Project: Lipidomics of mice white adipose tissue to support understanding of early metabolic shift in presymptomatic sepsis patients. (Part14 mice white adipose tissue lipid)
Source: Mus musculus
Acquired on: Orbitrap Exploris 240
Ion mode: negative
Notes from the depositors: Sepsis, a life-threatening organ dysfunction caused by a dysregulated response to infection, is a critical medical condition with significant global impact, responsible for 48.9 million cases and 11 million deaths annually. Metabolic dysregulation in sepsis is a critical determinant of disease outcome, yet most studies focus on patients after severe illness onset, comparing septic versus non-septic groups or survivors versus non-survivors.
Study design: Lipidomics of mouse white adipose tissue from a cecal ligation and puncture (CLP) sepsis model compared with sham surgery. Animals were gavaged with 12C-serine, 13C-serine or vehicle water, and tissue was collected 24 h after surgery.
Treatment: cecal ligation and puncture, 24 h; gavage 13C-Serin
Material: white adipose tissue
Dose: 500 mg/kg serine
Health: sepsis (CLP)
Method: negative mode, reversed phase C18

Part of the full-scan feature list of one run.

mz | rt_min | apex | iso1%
477.964 | 0.83 | 6.7e5 | 36
487.993 | 0.83 | 6.3e5 | -
413.924 | 0.83 | 6.3e5 | 22
415.086 | 0.83 | 4.9e5 | -
391.963 | 0.83 | 4.7e5 | -
469.941 | 0.83 | 4.2e5 | 31
488.994 | 0.83 | 3.5e5 | -
434.010 | 0.83 | 3.4e5 | -
407.933 | 0.83 | 3.2e5 | -
378.205 | 0.83 | 3.0e5 | -
393.961 | 0.83 | 2.7e5 | -
682.055 | 0.83 | 2.4e5 | 57
607.987 | 0.83 | 2.4e5 | -
333.118 | 0.83 | 2.4e5 | -
469.021 | 0.83 | 2.1e5 | -
570.846 | 0.83 | 1.9e5 | -
445.041 | 0.83 | 1.9e5 | -
489.991 | 0.83 | 1.6e5 | -
432.936 | 0.83 | 1.5e5 | -
530.086 | 0.84 | 7.8e5 | 34
540.115 | 0.84 | 6.3e5 | -
459.039 | 0.84 | 6.0e5 | 32
511.162 | 0.84 | 4.6e5 | 43
494.109 | 0.84 | 2.1e5 | -
325.996 | 0.86 | 7.4e5 | -
336.025 | 0.86 | 6.9e5 | -
327.993 | 0.86 | 4.3e5 | -
346.054 | 0.86 | 3.0e5 | -
338.022 | 0.86 | 2.5e5 | -
232.764 | 0.86 | 2.0e5 | -
311.169 | 0.88 | 1.1e6 | 15
666.059 | 0.88 | 1.0e6 | 46
606.057 | 0.88 | 6.5e5 | 52
642.034 | 0.88 | 5.5e5 | -
299.026 | 0.88 | 4.0e5 | 19
644.031 | 0.88 | 3.7e5 | -
623.109 | 0.88 | 3.6e5 | -
497.034 | 0.88 | 2.5e5 | -
479.029 | 0.88 | 2.4e5 | -
536.299 | 0.88 | 1.8e5 | -
433.043 | 0.88 | 1.4e5 | -
441.937 | 0.89 | 8.7e5 | 25
445.976 | 0.89 | 7.7e5 | 34
451.966 | 0.89 | 7.7e5 | 20
456.005 | 0.89 | 7.0e5 | -
313.078 | 0.89 | 5.5e5 | 25
497.954 | 0.89 | 5.3e5 | 39
507.983 | 0.89 | 5.2e5 | -
525.988 | 0.89 | 4.8e5 | 27
470.978 | 0.89 | 4.8e5 | 38
460.950 | 0.89 | 2.8e5 | -
474.991 | 0.89 | 2.4e5 | -
473.054 | 0.89 | 2.4e5 | 43
515.959 | 0.89 | 2.2e5 | -
472.054 | 0.89 | 2.1e5 | -
491.978 | 0.89 | 2.1e5 | -
421.226 | 0.89 | 1.9e5 | -
396.000 | 0.89 | 1.8e5 | -
740.042 | 0.90 | 1.8e5 | -
380.220 | 0.90 | 1.8e5 | -
572.097 | 0.90 | 1.7e5 | -
445.059 | 0.90 | 1.7e5 | -
489.014 | 0.91 | 5.6e5 | -
507.939 | 0.91 | 3.2e5 | -
499.907 | 0.91 | 2.2e5 | -
668.061 | 0.91 | 2.1e5 | -
497.910 | 0.91 | 2.0e5 | -
535.019 | 0.91 | 1.9e5 | -
209.013 | 0.92 | 1.1e6 | -
423.927 | 0.92 | 7.6e5 | 34
431.961 | 0.92 | 2.1e5 | -
427.922 | 0.92 | 1.7e5 | -
234.761 | 0.93 | 1.6e5 | -
562.315 | 0.94 | 7.9e5 | 28
207.837 | 0.95 | 3.1e5 | -
491.998 | 0.95 | 1.8e5 | 31
473.073 | 0.95 | 1.6e5 | -
325.184 | 0.96 | 8.9e5 | 21
681.076 | 0.96 | 5.9e5 | -
424.087 | 0.96 | 1.9e5 | -
402.973 | 0.96 | 1.7e5 | -
403.048 | 0.96 | 1.6e5 | -
224.027 | 0.97 | 3.3e5 | -
225.025 | 0.97 | 2.2e5 | -
406.236 | 0.99 | 8.4e5 | 18
227.496 | 0.99 | 2.6e5 | -
233.155 | 0.99 | 2.3e5 | -
474.262 | 0.99 | 2.3e5 | 21
537.076 | 1.00 | 3.3e5 | 40
598.997 | 1.00 | 2.7e5 | 25
615.092 | 1.00 | 1.8e5 | 39
426.103 | 1.00 | 1.7e5 | -
428.100 | 1.00 | 1.5e5 | -
551.983 | 1.00 | 1.5e5 | -
562.012 | 1.01 | 2.3e5 | 56
313.078 | 1.02 | 1.0e6 | 20
507.975 | 1.02 | 4.0e5 | -
489.050 | 1.02 | 3.6e5 | 38
518.003 | 1.02 | 2.9e5 | 48
359.084 | 1.02 | 1.7e5 | -
